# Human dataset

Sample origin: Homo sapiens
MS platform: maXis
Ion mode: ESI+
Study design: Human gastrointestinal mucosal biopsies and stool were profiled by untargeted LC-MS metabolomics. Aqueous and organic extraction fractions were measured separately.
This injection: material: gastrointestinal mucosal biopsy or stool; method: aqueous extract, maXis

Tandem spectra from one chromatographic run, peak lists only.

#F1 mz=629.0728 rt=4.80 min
# m/z (Th),Intensity
110.0707,365
120.0797,515
127.0841,214
129.1014,1000
136.0750,282
141.1021,192
143.0796,234
173.1292,287
183.1471,208
188.1014,201
200.1382,228
213.0873,275
216.0981,228
221.1282,393
226.1553,337
240.1352,334
258.1410,201
315.1651,304

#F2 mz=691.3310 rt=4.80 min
# m/z (Th),Intensity
120.0802,528
129.1014,468
130.0652,525
132.0796,299
136.0741,287
159.0915,1000
169.0951,246
170.0597,524
187.1067,557
215.0995,389
226.1521,250
234.1286,313
235.1095,466
244.1142,266
263.1039,336
289.1333,336
306.1617,351
449.1841,281

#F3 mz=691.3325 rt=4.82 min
# m/z (Th),Intensity
120.0794,430
127.0865,442
129.1017,724
132.0805,341
136.0786,371
159.0913,1000
169.0965,349
171.1111,506
185.0929,512
187.1069,458
201.1210,362
213.0880,432
226.1171,458
234.1260,569
235.1062,473
261.1370,421
306.1595,646
330.2036,436

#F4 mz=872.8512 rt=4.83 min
# m/z (Th),Intensity
129.1023,1000
136.0756,268
141.1027,202
146.0604,237
169.1339,339
172.0623,454
174.0567,339
213.1589,216
244.1313,200
266.1196,226
286.1721,423
301.1021,438
421.2781,297
614.2239,246
648.6999,224
649.0392,200
836.1263,235
870.9943,200

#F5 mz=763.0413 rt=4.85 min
# m/z (Th),Intensity
120.0790,1000
129.1017,676
136.0746,438
157.0970,193
167.0834,223
171.1120,236
173.1277,201
187.0727,370
187.1388,211
201.1214,215
213.0854,320
226.1537,445
267.1470,899
268.1584,189
284.1246,222
295.1405,291
471.3228,207
688.3030,195

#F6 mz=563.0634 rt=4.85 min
# m/z (Th),Intensity
102.0530,246
110.0711,304
120.0819,359
129.1020,1000
136.0745,324
155.0772,222
171.1114,240
184.1052,240
187.1044,291
201.1223,288
209.0893,348
213.1098,255
215.1370,244
226.1203,461
226.1543,364
240.1316,585
450.2121,268
560.3104,266

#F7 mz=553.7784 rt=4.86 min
# m/z (Th),Intensity
110.0712,1000
127.0851,398
129.1012,849
130.0655,260
155.0805,307
158.0994,414
177.1112,578
183.1438,258
186.1274,292
200.1390,266
201.1261,302
203.1205,716
213.0881,349
215.1386,297
221.1369,323
267.1144,294
312.1298,273
330.1378,341

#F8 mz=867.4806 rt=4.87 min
# m/z (Th),Intensity
110.0705,173
129.1019,519
183.1487,904
185.0898,213
185.1655,258
201.1229,206
211.1436,1000
212.1014,281
213.1610,214
215.1372,308
243.1344,416
294.1864,229
298.1753,236
310.2118,497
342.2044,248
383.2661,191
411.2571,200
510.3291,365

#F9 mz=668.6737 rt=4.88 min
# m/z (Th),Intensity
120.0791,177
129.1013,782
130.0643,213
134.0436,228
141.1007,247
155.0809,174
159.0905,1000
160.0940,136
200.1390,291
211.1407,139
242.1488,153
300.1747,145
302.1352,425
357.1770,201
389.2522,199
622.0282,935
623.0294,229
632.3386,239

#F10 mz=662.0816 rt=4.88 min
# m/z (Th),Intensity
104.0532,404
110.0722,225
120.0799,657
129.1013,1000
181.0964,215
185.0916,226
200.1020,289
201.0687,354
213.0847,224
221.1254,236
226.1534,325
249.1226,300
298.1413,217
299.1420,233
315.1628,515
443.2588,356
474.2718,210
644.3566,237

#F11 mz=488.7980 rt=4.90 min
# m/z (Th),Intensity
104.0525,165
124.1114,171
129.1018,698
136.0762,161
169.1333,1000
170.1359,168
172.1162,132
183.1485,855
184.1518,161
197.1277,161
211.1445,479
217.1355,914
245.1850,212
256.1632,143
267.1164,437
292.1660,307
342.2356,358
391.2331,223

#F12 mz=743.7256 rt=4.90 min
# m/z (Th),Intensity
110.0699,345
129.1017,749
131.0801,243
136.0746,237
159.0786,466
175.1183,234
186.1245,334
201.1227,247
213.1224,284
215.1112,270
226.1199,248
232.1411,242
258.1457,326
359.1920,410
412.2174,332
416.2634,341
659.3451,1000
660.3481,345

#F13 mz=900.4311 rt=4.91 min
# m/z (Th),Intensity
102.0546,232
144.0660,404
172.0601,1000
173.0906,165
185.0911,198
213.0861,167
231.0952,191
241.0824,390
259.0917,396
301.1010,505
302.1056,192
430.1445,226
531.1923,222
596.2172,229
614.2234,326
685.2650,228
880.1232,164
880.4629,180

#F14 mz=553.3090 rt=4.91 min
# m/z (Th),Intensity
110.0695,396
120.0804,409
129.1024,720
155.1180,1000
157.0957,412
173.1277,819
185.0908,785
201.1231,290
203.1195,644
216.1011,243
227.1062,272
258.1436,338
280.1376,334
280.1638,334
287.1522,274
298.1815,332
386.2403,304
426.2356,239

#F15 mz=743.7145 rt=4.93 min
# m/z (Th),Intensity
110.0686,446
120.0774,471
129.1009,1000
130.0514,360
136.0726,352
155.0806,533
159.0772,290
159.0881,302
169.0949,479
183.1478,325
187.1404,325
226.1473,344
244.0876,303
258.1401,309
272.1581,292
284.1151,453
329.1409,344
659.3333,412

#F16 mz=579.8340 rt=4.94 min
# m/z (Th),Intensity
110.0694,559
120.0783,650
129.0993,368
133.0835,1000
144.0730,632
159.0891,313
166.0860,299
177.1093,503
183.1097,346
188.0983,328
200.1340,632
213.0899,255
217.1326,488
218.1474,253
226.1511,483
245.1283,273
297.1801,268
333.1537,304

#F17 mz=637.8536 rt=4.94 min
# m/z (Th),Intensity
120.0791,208
129.0986,744
136.0756,389
141.0985,266
169.1301,230
171.1131,239
187.0685,339
199.1029,281
201.1147,250
213.0808,207
215.1382,231
221.1247,1000
225.0942,224
227.1691,182
228.1298,254
249.1212,405
250.1234,247
277.1092,297

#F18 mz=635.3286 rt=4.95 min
# m/z (Th),Intensity
120.0792,257
129.1008,204
143.1149,727
159.0734,324
166.0833,725
171.1096,1000
187.0676,900
228.1314,232
244.0863,304
277.1125,821
284.1918,298
300.1505,583
341.2117,364
352.1432,497
357.1703,209
442.2563,485
465.2247,393
470.2501,344

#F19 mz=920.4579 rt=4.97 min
# m/z (Th),Intensity
101.0678,434
110.0693,432
120.0777,408
129.1007,1000
136.0703,553
159.0845,646
171.1139,300
185.0893,344
185.1617,786
199.1021,465
204.0820,403
211.1425,395
217.0794,390
227.1022,302
241.0770,432
259.0897,468
573.2321,313
914.7661,349

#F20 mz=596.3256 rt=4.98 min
# m/z (Th),Intensity
104.0520,133
129.1015,309
156.1011,107
157.0969,131
167.0807,151
173.1287,190
183.1124,289
185.0913,281
201.1230,1000
202.1245,112
229.1177,355
258.1436,138
276.1541,125
298.1753,102
300.1550,139
404.2482,203
426.2329,121
503.3155,119

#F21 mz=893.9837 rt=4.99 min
# m/z (Th),Intensity
129.1013,531
185.0920,341
197.1308,136
201.1231,509
229.1176,1000
230.1493,199
240.1326,202
300.1537,156
360.1555,152
373.1859,147
404.2484,201
411.2008,156
414.2317,220
426.2339,183
714.4087,484
714.9003,387
891.7922,163
893.9797,362

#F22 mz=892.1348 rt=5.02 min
# m/z (Th),Intensity
120.0815,300
129.1033,1000
136.0710,280
141.1021,195
159.0922,227
183.1466,197
186.0854,212
197.1278,286
201.0876,247
201.1199,351
212.1083,186
213.0859,261
216.0979,280
227.1034,192
259.0924,212
357.1900,214
372.1547,192
750.0286,193

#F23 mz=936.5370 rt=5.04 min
# m/z (Th),Intensity
110.0707,337
120.0802,522
129.1010,895
159.0888,370
187.1086,347
201.1251,330
211.1419,392
227.1054,383
233.1614,341
261.1605,341
387.2080,451
401.2179,590
429.2507,381
500.2865,1000
787.4327,434
788.4420,375
805.4449,370
936.5326,545

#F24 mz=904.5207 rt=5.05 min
# m/z (Th),Intensity
110.0711,498
120.0804,562
129.1009,471
136.0778,350
141.1003,471
159.0934,538
169.1337,264
172.1080,317
197.1260,560
212.1000,280
213.0858,493
227.1010,304
238.1185,330
334.1391,275
369.1687,322
489.2025,267
732.3932,278
904.5194,1000

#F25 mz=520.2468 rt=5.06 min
# m/z (Th),Intensity
110.0700,346
120.0806,237
136.0748,683
166.0605,208
174.0906,122
192.1001,233
193.0971,105
207.1231,115
235.1177,374
237.1224,1000
238.1239,222
247.1236,98
257.1392,269
265.1179,107
285.1350,85
364.1743,94
382.1877,231
400.1549,92

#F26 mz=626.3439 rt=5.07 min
# m/z (Th),Intensity
129.1039,49
133.0865,48
187.0737,39
201.1243,44
244.0916,45
393.9720,39
394.9700,71
413.9787,40
477.9901,45
478.9944,60
539.9998,92
541.0089,132
542.0090,41
559.0195,49
560.0186,39
623.0323,1000
624.0327,395
626.3525,36

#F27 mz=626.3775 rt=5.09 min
# m/z (Th),Intensity
102.0679,73
120.0793,53
124.0802,79
129.1023,47
133.0852,167
177.1119,89
290.9302,49
332.9561,50
353.9549,46
393.9744,67
475.9904,48
478.9873,55
541.0057,163
542.0028,83
622.0275,54
623.0308,1000
623.1192,55
624.0336,397

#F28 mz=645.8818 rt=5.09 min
# m/z (Th),Intensity
102.0692,226
120.0793,183
124.0790,193
129.1007,390
133.0861,1000
144.0765,622
155.0959,314
166.0892,584
168.1047,176
177.1110,821
183.1112,165
185.0928,182
188.1031,484
221.1390,222
227.1232,162
298.2035,163
598.3232,162
644.0051,249

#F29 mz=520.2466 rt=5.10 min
# m/z (Th),Intensity
110.0718,521
120.0807,558
130.0622,254
135.0680,174
136.0752,571
169.1365,223
174.0908,213
192.1002,276
207.1203,327
235.1196,501
236.1261,223
237.1201,1000
240.1358,172
257.1391,295
285.1368,245
311.1402,174
338.1944,186
339.2022,184

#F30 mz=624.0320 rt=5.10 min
# m/z (Th),Intensity
393.9696,31
413.9759,20
455.9874,20
475.9925,21
477.9889,43
540.0053,104
558.0155,33
622.0297,1000
624.0305,22
